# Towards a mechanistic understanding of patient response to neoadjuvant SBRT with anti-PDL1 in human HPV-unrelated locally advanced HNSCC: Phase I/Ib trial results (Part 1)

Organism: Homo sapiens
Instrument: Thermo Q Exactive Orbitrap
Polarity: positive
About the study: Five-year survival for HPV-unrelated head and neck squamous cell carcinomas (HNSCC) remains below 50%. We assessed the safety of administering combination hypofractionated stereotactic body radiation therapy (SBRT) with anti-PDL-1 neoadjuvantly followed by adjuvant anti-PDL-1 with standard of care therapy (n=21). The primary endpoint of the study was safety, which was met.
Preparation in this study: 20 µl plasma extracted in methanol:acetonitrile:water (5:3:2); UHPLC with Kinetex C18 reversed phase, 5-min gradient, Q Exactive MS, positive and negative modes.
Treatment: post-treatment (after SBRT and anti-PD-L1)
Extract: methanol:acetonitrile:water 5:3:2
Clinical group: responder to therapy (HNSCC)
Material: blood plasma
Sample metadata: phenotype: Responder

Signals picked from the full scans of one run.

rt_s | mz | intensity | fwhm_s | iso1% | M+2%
90 | 200.201 | 2.6e4 | 15 | - | -
90 | 371.020 | 2.6e4 | 6 | - | -
90 | 132.004 | 2.3e4 | 10 | - | -
90 | 125.043 | 2.3e4 | 23 | - | -
90 | 158.986 | 1.9e4 | 5 | - | -
90 | 92.523 | 2.3e4 | 8 | - | -
91 | 190.993 | 2.1e4 | 2 | - | -
91 | 281.247 | 2.1e4 | 4 | - | -
91 | 211.133 | 1.8e4 | 3 | - | -
91 | 139.982 | 1.5e5 | 30 | - | -
91 | 184.986 | 7.9e4 | 44 | - | -
91 | 115.964 | 5.5e4 | 39 | - | -
91 | 510.862 | 5.4e4 | 12 | - | -
91 | 138.091 | 2.9e4 | 41 | - | -
91 | 539.146 | 2.7e4 | 4 | - | -
91 | 130.123 | 2.7e4 | 6 | - | -
91 | 510.185 | 2.5e4 | 2 | - | -
91 | 595.135 | 2.5e4 | 8 | - | -
91 | 143.082 | 2.5e4 | 9 | - | -
91 | 269.247 | 2.3e4 | 6 | - | -
91 | 97.515 | 2.3e4 | 3 | - | -
91 | 266.139 | 2.0e4 | 3 | - | -
91 | 118.034 | 1.9e4 | 9 | - | -
92 | 167.055 | 1.6e5 | 62 | - | -
92 | 130.967 | 4.2e4 | 15 | - | -
92 | 155.975 | 2.7e4 | 15 | - | -
92 | 188.128 | 2.5e4 | 5 | - | -
92 | 182.058 | 2.4e4 | 3 | - | -
92 | 215.164 | 2.3e4 | 5 | - | -
92 | 183.989 | 2.1e4 | 11 | - | -
92 | 109.065 | 2.2e4 | 13 | - | -
92 | 75.045 | 1.8e4 | 4 | - | -
93 | 172.170 | 2.5e4 | 13 | - | -
93 | 133.050 | 2.1e4 | 3 | - | -
93 | 100.012 | 2.2e4 | 7 | - | -
93 | 117.960 | 2.1e4 | 5 | - | -
93 | 181.026 | 2.0e4 | 3 | - | -
94 | 187.000 | 2.4e4 | 9 | - | -
94 | 125.038 | 2.3e4 | 3 | - | -
95 | 539.146 | 2.7e4 | 6 | - | -
95 | 241.179 | 2.6e4 | 11 | - | -
95 | 71.050 | 2.2e4 | 8 | - | -
95 | 159.102 | 2.1e4 | 5 | - | -
95 | 158.986 | 2.0e4 | 3 | - | -
95 | 284.266 | 2.0e4 | 4 | - | -
95 | 129.091 | 2.6e4 | 8 | - | -
95 | 227.164 | 2.2e4 | 4 | - | -
95 | 113.096 | 1.8e4 | 5 | - | -
96 | 658.740 | 5.9e4 | 12 | - | -
96 | 167.082 | 3.2e4 | 19 | - | -
96 | 406.138 | 2.7e4 | 21 | - | -
96 | 106.050 | 2.6e4 | 3 | - | -
96 | 154.967 | 2.4e4 | 3 | - | -
96 | 179.107 | 2.2e4 | 3 | - | -
96 | 188.092 | 1.8e4 | 3 | - | -
97 | 164.071 | 2.9e4 | 14 | - | -
97 | 138.066 | 2.7e4 | 13 | - | -
97 | 506.910 | 2.6e4 | 4 | - | -
97 | 73.029 | 2.1e4 | 6 | - | -
97 | 148.977 | 6.8e4 | 25 | - | -
97 | 204.123 | 2.6e4 | 4 | - | -
97 | 167.977 | 2.6e4 | 5 | - | -
98 | 75.045 | 1.8e4 | 3 | - | -
98 | 168.102 | 2.3e4 | 10 | - | -
98 | 117.074 | 2.3e4 | 4 | - | -
98 | 114.972 | 4.7e4 | 26 | - | -
98 | 192.050 | 3.0e4 | 21 | - | -
98 | 109.522 | 2.5e4 | 5 | - | -
99 | 158.961 | 3.2e5 | 23 | - | -
99 | 186.956 | 1.1e5 | 15 | - | -
99 | 128.951 | 1.1e5 | 31 | - | -
99 | 176.972 | 9.5e4 | 23 | - | -
99 | 121.040 | 3.8e4 | 8 | - | -
99 | 196.126 | 3.6e4 | 49 | - | -
99 | 133.101 | 2.6e4 | 6 | - | -
99 | 125.043 | 2.5e4 | 6 | - | -
99 | 115.087 | 2.2e4 | 2 | - | -
99 | 828.785 | 2.8e4 | 1 | - | -
99 | 141.983 | 2.8e4 | 14 | - | -
99 | 193.122 | 2.5e4 | 7 | - | -
100 | 194.117 | 1.3e5 | 2 | - | -
100 | 205.086 | 7.2e4 | 62 | - | -
100 | 332.119 | 4.9e4 | 55 | - | -
100 | 268.978 | 4.4e4 | 13 | - | -
100 | 172.206 | 3.7e4 | 45 | - | -
100 | 111.985 | 2.9e4 | 15 | - | -
100 | 140.011 | 2.3e4 | 3 | - | -
100 | 698.728 | 1.2e5 | 6 | - | -
100 | 364.370 | 4.4e4 | 5 | - | -
100 | 174.128 | 3.1e4 | 35 | - | -
100 | 482.154 | 3.0e4 | 18 | - | -
100 | 153.998 | 2.2e4 | 6 | - | -
101 | 357.066 | 2.6e4 | 11 | - | -
101 | 714.701 | 7.4e4 | 5 | - | -
101 | 215.128 | 6.8e4 | 66 | - | -
101 | 731.703 | 5.9e4 | 7 | - | -
101 | 315.093 | 5.7e4 | 61 | - | -
101 | 129.102 | 5.4e4 | 3 | - | -
101 | 376.380 | 4.3e4 | 3 | - | -
101 | 332.206 | 4.2e4 | 42 | - | -
